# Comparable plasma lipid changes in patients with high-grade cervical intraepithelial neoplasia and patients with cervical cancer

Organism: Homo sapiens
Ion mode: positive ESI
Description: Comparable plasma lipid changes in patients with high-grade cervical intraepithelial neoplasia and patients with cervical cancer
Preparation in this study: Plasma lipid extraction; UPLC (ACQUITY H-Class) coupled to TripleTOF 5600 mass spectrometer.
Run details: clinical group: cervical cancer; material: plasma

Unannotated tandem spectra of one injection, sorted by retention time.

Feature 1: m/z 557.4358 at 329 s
59.0699 ... 4
548.9022 ... 8
557.4290 ... 91
557.4390 ... 100

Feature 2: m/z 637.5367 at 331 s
637.4457 ... 25
637.4636 ... 57
637.4707 ... 100
637.4921 ... 23
637.5135 ... 23
637.5206 ... 48
637.5349 ... 33
637.5457 ... 28
637.5527 ... 30
637.5635 ... 15
637.9453 ... 20
637.9631 ... 20
637.9702 ... 25
637.9845 ... 18

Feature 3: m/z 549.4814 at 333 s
540.9048 ... 28
540.9213 ... 28
541.4209 ... 28
549.4789 ... 100

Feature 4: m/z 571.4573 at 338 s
562.8997 ... 28
563.4094 ... 28
571.4565 ... 100

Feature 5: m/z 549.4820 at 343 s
540.9044 ... 26
541.4073 ... 21
549.4850 ... 100

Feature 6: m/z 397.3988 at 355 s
59.0600 ... 92
59.0654 ... 100
60.0719 ... 23
84.0836 ... 15
338.3360 ... 53
338.3412 ... 77
338.3542 ... 46

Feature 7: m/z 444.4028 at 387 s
185.1133 ... 36
185.1172 ... 36
185.1210 ... 47
203.1305 ... 11
315.2429 ... 15
315.2480 ... 22
315.2530 ... 29
427.3634 ... 52
427.3751 ... 100
427.3839 ... 89
444.4037 ... 62

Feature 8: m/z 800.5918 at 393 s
184.0688 ... 7
712.9096 ... 7
717.5270 ... 7
725.3979 ... 7
782.5220 ... 14
782.5457 ... 29
782.5734 ... 29
800.5845 ... 100
800.5925 ... 86

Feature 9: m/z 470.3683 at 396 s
88.1121 ... 4
146.0917 ... 4
175.0948 ... 4
239.8481 ... 4
270.2303 ... 4
301.1450 ... 4
333.2485 ... 4
335.1288 ... 4
341.8405 ... 4
369.2411 ... 4
377.1346 ... 4
408.9513 ... 4
410.2009 ... 4
411.2346 ... 4
470.3630 ... 100
470.3722 ... 64

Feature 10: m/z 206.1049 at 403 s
106.1108 ... 5
146.9175 ... 22
146.9227 ... 22
149.0212 ... 55
149.0264 ... 45
150.0232 ... 72
150.0267 ... 100

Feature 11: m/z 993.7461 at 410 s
949.8189 ... 9
993.7373 ... 96
993.7462 ... 62
993.7551 ... 100

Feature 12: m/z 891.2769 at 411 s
59.0611 ... 4
752.5391 ... 8
816.8040 ... 4
825.5412 ... 4
829.1256 ... 4
891.2737 ... 100
891.2822 ... 68

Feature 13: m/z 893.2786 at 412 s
59.0655 ... 5
831.7097 ... 5
893.2686 ... 100
893.2812 ... 83

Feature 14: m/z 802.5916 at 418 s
184.0747 ... 6
784.5461 ... 6
784.5777 ... 17
784.5975 ... 9
802.5798 ... 100
802.5958 ... 38

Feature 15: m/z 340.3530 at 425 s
59.0600 ... 5
59.0709 ... 5
257.9785 ... 5
270.1578 ... 5
279.9191 ... 5
280.0255 ... 5
280.0752 ... 5
280.2123 ... 5
340.3498 ... 50
340.3550 ... 100

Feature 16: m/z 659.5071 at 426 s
497.3832 ... 10
498.3699 ... 10
498.3857 ... 21
498.4046 ... 16
642.4814 ... 10
659.5035 ... 47
659.5143 ... 100

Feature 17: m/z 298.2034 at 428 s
57.0833 ... 20
172.0218 ... 39
248.2352 ... 39
248.2485 ... 80
256.9611 ... 61
266.2456 ... 61
266.2525 ... 100
266.2571 ... 100
281.1692 ... 39
281.2545 ... 20
282.0607 ... 20
298.2027 ... 61

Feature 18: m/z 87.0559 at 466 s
58.0697 ... 4
59.0482 ... 4
59.0547 ... 16
59.0601 ... 8
59.0666 ... 4
59.0742 ... 4
70.0656 ... 4
87.0531 ... 100
87.0571 ... 96

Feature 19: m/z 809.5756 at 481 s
124.9983 ... 3
178.1217 ... 3
724.5343 ... 3
747.4785 ... 3
747.8610 ... 3
749.8831 ... 3
779.5052 ... 3
809.5644 ... 100
809.5765 ... 71
809.5845 ... 67

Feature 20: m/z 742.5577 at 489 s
346.3275 ... 9
570.5083 ... 9
570.5184 ... 14
570.5285 ... 46
570.5420 ... 87
570.5488 ... 100
570.5623 ... 45
570.5690 ... 32
742.5568 ... 41

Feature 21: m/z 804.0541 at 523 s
184.0633 ... 20
745.5517 ... 61
745.5903 ... 39
746.5667 ... 100
746.5782 ... 61

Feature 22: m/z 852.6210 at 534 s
794.5341 ... 18
794.5540 ... 55
794.5699 ... 87
794.5779 ... 73
794.5978 ... 44
794.6097 ... 18
852.6210 ... 100
852.6333 ... 88

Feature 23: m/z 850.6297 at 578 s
775.6705 ... 10
792.5482 ... 20
792.5601 ... 40
792.5720 ... 60
792.5839 ... 100
792.5919 ... 60
792.5999 ... 45
792.6078 ... 34
821.6075 ... 15
850.6172 ... 34
850.6255 ... 65
850.6378 ... 94

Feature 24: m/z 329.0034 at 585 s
98.9855 ... 18
174.9883 ... 29
174.9939 ... 29
176.9864 ... 21
176.9920 ... 11
250.9963 ... 7
251.0008 ... 11
252.9902 ... 14
252.9970 ... 21
253.0015 ... 11
329.0009 ... 100

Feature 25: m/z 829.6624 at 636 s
771.5842 ... 62
771.5999 ... 85
771.6155 ... 100
771.6273 ... 52
771.6430 ... 28
829.6505 ... 76
829.6627 ... 72
829.6709 ... 91

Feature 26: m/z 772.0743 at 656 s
760.5605 ... 27
760.5762 ... 29
760.5839 ... 29
760.6035 ... 37
761.5662 ... 27
761.5818 ... 40
772.0634 ... 100
772.0712 ... 51
772.0790 ... 62

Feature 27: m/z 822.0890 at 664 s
810.5948 ... 42
810.6029 ... 69
811.5807 ... 31
811.5928 ... 53
811.6008 ... 53
822.0836 ... 100
822.0999 ... 90

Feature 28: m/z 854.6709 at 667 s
796.5908 ... 52
796.6027 ... 61
796.6107 ... 57
796.6227 ... 85
796.6346 ... 52
832.5583 ... 23
854.6647 ... 100
854.6729 ... 90
854.6812 ... 57

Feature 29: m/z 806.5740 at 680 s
748.5522 ... 15
748.5754 ... 26
748.5908 ... 17
748.6063 ... 20
806.5675 ... 100

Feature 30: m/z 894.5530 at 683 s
836.6031 ... 67
836.6154 ... 50
836.6236 ... 72
836.6318 ... 67
894.5450 ... 100
894.5577 ... 78
